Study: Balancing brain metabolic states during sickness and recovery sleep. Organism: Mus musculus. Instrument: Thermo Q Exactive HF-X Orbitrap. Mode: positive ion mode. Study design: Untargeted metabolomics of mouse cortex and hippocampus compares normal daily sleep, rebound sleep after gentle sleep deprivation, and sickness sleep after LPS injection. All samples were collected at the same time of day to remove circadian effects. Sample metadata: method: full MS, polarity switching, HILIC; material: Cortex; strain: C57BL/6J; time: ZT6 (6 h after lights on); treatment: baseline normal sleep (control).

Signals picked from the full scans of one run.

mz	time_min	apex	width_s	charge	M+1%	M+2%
103.8022	1.56	3.6e6	17	-	-	-
296.2579	1.56	3.3e6	18	-	-	-
71.3231	1.56	3.0e6	21	-	-	-
71.3237	1.56	2.4e6	21	-	-	-
285.3067	1.56	2.1e6	9	-	-	-
117.0697	1.56	1.9e6	16	-	-	-
511.5188	1.56	1.7e6	11	-	-	-
108.0589	1.56	1.6e6	18	-	-	-
316.2840	1.56	1.6e6	17	-	-	-
846.4405	1.56	1.6e6	11	1	63	-
706.5369	1.56	1.6e6	14	1	47	-
163.0752	1.56	1.5e6	11	-	-	-
253.2522	1.56	1.4e6	14	-	-	-
242.2475	1.56	1.3e6	18	-	-	-
276.2319	1.56	1.3e6	14	-	-	-
458.2336	1.56	1.3e6	16	-	-	-
404.2063	1.56	1.3e6	11	-	-	-
72.0431	1.56	1.2e6	18	-	-	-
226.2163	1.56	1.2e6	18	-	-	-
167.1065	1.56	1.1e6	20	-	-	-
141.8935	1.56	1.1e6	19	-	-	-
147.0650	1.56	1.1e6	26	-	-	-
161.0959	1.56	9.4e5	27	-	-	-
714.6032	1.56	8.7e5	12	-	-	-
798.5314	1.56	8.2e5	16	-	-	-
553.5656	1.56	7.3e5	17	-	-	-
173.0959	1.56	7.2e5	7	-	-	-
323.3052	1.56	7.1e5	12	-	-	-
332.1489	1.56	7.0e5	10	-	-	-
238.9335	1.56	6.9e5	14	-	-	-
621.6288	1.56	6.2e5	18	-	-	-
142.1445	1.56	6.2e5	9	-	-	-
227.2002	1.56	6.1e5	9	-	-	-
257.2606	1.56	5.6e5	6	-	-	-
226.1798	1.58	5.3e6	18	-	-	-
300.2894	1.58	3.7e6	17	-	-	-
105.0697	1.58	3.5e6	17	-	-	-
228.2319	1.58	3.5e6	14	-	-	-
244.1904	1.58	3.1e6	19	-	-	-
149.0596	1.58	2.7e6	13	-	-	-
642.6021	1.58	2.7e6	21	-	-	-
565.5658	1.58	2.5e6	14	1	46	-
136.0836	1.58	2.3e6	16	-	-	-
153.0908	1.58	2.0e6	17	-	-	-
242.2111	1.58	2.0e6	10	-	-	-
334.1854	1.58	1.8e6	16	-	-	-
331.2837	1.58	1.8e6	23	-	-	-
243.1826	1.58	1.8e6	13	-	-	-
198.1850	1.58	1.7e6	14	-	-	-
379.2835	1.58	1.5e6	17	-	-	-
316.2115	1.58	1.5e6	13	-	-	-
285.3381	1.58	1.4e6	19	-	-	-
254.2475	1.58	1.4e6	13	-	-	-
698.4981	1.58	1.4e6	19	1	55	-
111.0439	1.58	1.3e6	25	-	-	-
170.1173	1.58	1.3e6	18	-	-	-
518.2739	1.58	1.3e6	18	-	-	-
125.0960	1.58	1.3e6	27	-	-	-
151.1116	1.58	1.2e6	19	-	-	-
127.1115	1.58	1.2e6	9	-	-	-
113.0596	1.58	1.2e6	20	-	-	-
139.1116	1.58	1.2e6	21	-	-	-
299.1482	1.58	1.1e6	14	-	-	-
314.2683	1.58	1.0e6	12	-	-	-
141.8952	1.58	9.9e5	20	-	-	-
135.1166	1.58	9.8e5	16	-	-	-
163.1479	1.58	9.3e5	11	-	-	-
750.5416	1.58	9.3e5	12	-	-	-
129.0909	1.58	8.8e5	25	-	-	-
215.1640	1.58	8.7e5	27	-	-	-
322.1854	1.58	8.5e5	11	-	-	-
195.1014	1.58	8.3e5	16	-	-	-
279.2314	1.58	8.1e5	19	-	-	-
83.0490	1.58	7.5e5	26	-	-	-
650.4376	1.58	7.5e5	7	-	-	-
267.1590	1.58	7.4e5	7	-	-	-
72.0438	1.58	7.2e5	12	-	-	-
314.2765	1.58	6.3e5	13	-	-	-
149.1324	1.58	5.9e5	16	-	-	-
119.0753	1.58	5.8e5	12	-	-	-
248.1491	1.58	5.7e5	17	-	-	-
253.1430	1.58	5.7e5	14	-	-	-
268.1902	1.59	4.3e6	11	1	23	-
200.2006	1.59	3.2e6	8	-	-	-
250.1799	1.59	2.9e6	16	-	-	-
260.1854	1.59	2.1e6	11	-	-	-
284.2678	1.59	1.7e6	20	-	-	-
81.0698	1.59	1.5e6	18	-	-	-
193.1586	1.59	1.4e6	10	-	-	-
318.1906	1.59	1.3e6	20	-	-	-
284.3185	1.59	1.3e6	13	-	-	-
195.1377	1.59	1.2e6	10	-	-	-
211.1689	1.59	1.1e6	8	-	-	-
256.2548	1.59	1.0e6	9	-	-	-
284.2224	1.59	9.7e5	13	-	-	-
179.1064	1.59	9.6e5	18	-	-	-
313.3288	1.59	9.5e5	20	-	-	-
473.2640	1.59	8.8e5	21	-	-	-
765.5247	1.59	8.5e5	10	-	-	-
209.1170	1.59	8.1e5	16	-	-	-
193.1221	1.59	8.0e5	14	-	-	-
147.1167	1.59	7.9e5	18	-	-	-
169.1222	1.59	7.4e5	12	-	-	-
294.2423	1.59	7.4e5	11	-	-	-
205.1221	1.59	6.3e5	10	-	-	-
769.5562	1.59	5.7e5	15	-	-	-
731.6057	1.61	3.9e6	20	1	49	-
95.0854	1.61	3.1e6	25	-	-	-
111.0803	1.61	2.1e6	21	-	-	-
121.1010	1.61	1.6e6	22	-	-	-
284.3137	1.61	1.5e6	11	-	-	-
280.2634	1.61	1.5e6	17	-	-	-
95.0490	1.61	1.0e6	23	-	-	-
93.0698	1.61	9.9e5	23	-	-	-
580.3601	1.61	8.9e5	12	-	-	-
465.3162	1.61	8.6e5	11	-	-	-
211.1326	1.61	8.4e5	19	-	-	-
256.2710	1.61	8.0e5	7	-	-	-
267.1221	1.61	8.0e5	8	-	-	-
398.2038	1.61	7.9e5	18	-	-	-
703.5733	1.61	7.2e5	16	-	-	-
239.2366	1.61	6.6e5	12	-	-	-
729.5894	1.63	5.6e6	17	1	49	-
188.1643	1.63	5.4e6	12	-	-	-
230.2112	1.63	2.7e6	13	-	-	-
441.2072	1.63	2.3e6	22	-	-	-
109.0647	1.63	2.0e6	18	-	-	-
260.1488	1.63	1.2e6	15	-	-	-
133.1010	1.63	1.1e6	21	-	-	-
171.1014	1.63	1.1e6	9	-	-	-
292.1749	1.63	1.0e6	13	-	-	-
197.1170	1.63	9.0e5	29	-	-	-
212.2006	1.63	9.0e5	17	-	-	-
274.1643	1.63	8.8e5	10	-	-	-
214.2163	1.63	8.2e5	14	-	-	-
151.0752	1.63	8.2e5	19	-	-	-
163.1327	1.63	7.5e5	14	-	-	-
184.1694	1.63	7.4e5	9	-	-	-
181.1586	1.63	5.2e5	11	-	-	-
214.1799	1.65	3.9e6	11	-	-	-
480.3077	1.65	2.9e6	13	1	27	-
284.3087	1.65	2.5e6	4	-	-	-
99.0439	1.65	1.6e6	18	-	-	-
137.0960	1.65	1.5e6	17	-	-	-
141.0909	1.65	1.4e6	19	-	-	-
139.0752	1.65	1.3e6	23	-	-	-
262.1646	1.65	9.8e5	15	-	-	-
276.1437	1.65	9.2e5	19	-	-	-
225.1118	1.65	8.4e5	13	-	-	-
229.1795	1.65	6.5e5	15	-	-	-
231.1700	1.65	5.3e5	4	-	-	-
743.6389	1.65	5.3e5	10	-	-	-
537.1650	1.65	4.4e5	9	-	-	-
169.0858	1.67	5.8e6	11	-	-	-
97.0647	1.67	3.9e6	17	-	-	-
115.0752	1.67	2.6e6	13	-	-	-
200.1643	1.67	2.0e6	9	-	-	-
482.3232	1.67	1.8e6	15	1	32	-
204.1229	1.67	1.5e6	12	-	-	-
336.2009	1.67	1.3e6	9	-	-	-
125.0596	1.67	1.1e6	19	-	-	-
165.0909	1.67	1.0e6	15	-	-	-
246.1696	1.67	7.2e5	11	-	-	-
218.1386	1.67	5.6e5	6	-	-	-
332.1699	1.67	5.5e5	11	-	-	-
179.1428	1.67	5.1e5	11	-	-	-
123.0803	1.69	5.4e6	19	-	-	-
290.1591	1.69	2.9e6	10	-	-	-
464.3131	1.69	2.9e6	16	-	-	-
448.3413	1.69	2.8e6	10	-	-	-
278.1597	1.69	2.7e6	9	-	-	-
502.2920	1.69	2.4e6	15	1	34	-
186.1487	1.69	1.3e6	13	-	-	-
274.2006	1.69	1.2e6	9	-	-	-
101.0596	1.69	1.2e6	16	-	-	-
227.1275	1.69	1.1e6	17	-	-	-
181.1221	1.69	8.8e5	20	-	-	-
663.4525	1.69	8.4e5	11	-	-	-
432.2789	1.69	8.2e5	8	-	-	-
348.2011	1.69	7.0e5	11	-	-	-
157.0858	1.69	6.3e5	16	-	-	-
243.1226	1.69	5.7e5	8	-	-	-
574.2321	1.69	5.2e5	7	-	-	-
109.1011	1.71	3.7e6	27	-	-	-
550.3861	1.71	1.5e6	11	-	-	-
428.3728	1.71	1.4e6	12	-	-	-
344.3266	1.71	8.7e5	26	-	-	-
438.2973	1.71	8.6e5	11	-	-	-
304.1750	1.71	8.0e5	6	-	-	-
260.2218	1.71	7.0e5	9	-	-	-
185.1171	1.71	6.7e5	17	-	-	-
230.1396	1.71	4.6e5	10	-	-	-
220.1095	1.72	2.4e6	8	-	-	-
183.1014	1.72	1.9e6	17	-	-	-
388.2536	1.72	1.1e6	10	-	-	-
466.3288	1.72	7.3e5	13	-	-	-
146.1174	1.72	5.9e5	7	-	-	-
568.3391	1.74	4.5e6	10	1	31	-
284.2870	1.74	3.9e6	9	-	-	-
122.0963	1.74	3.1e6	7	-	-	-
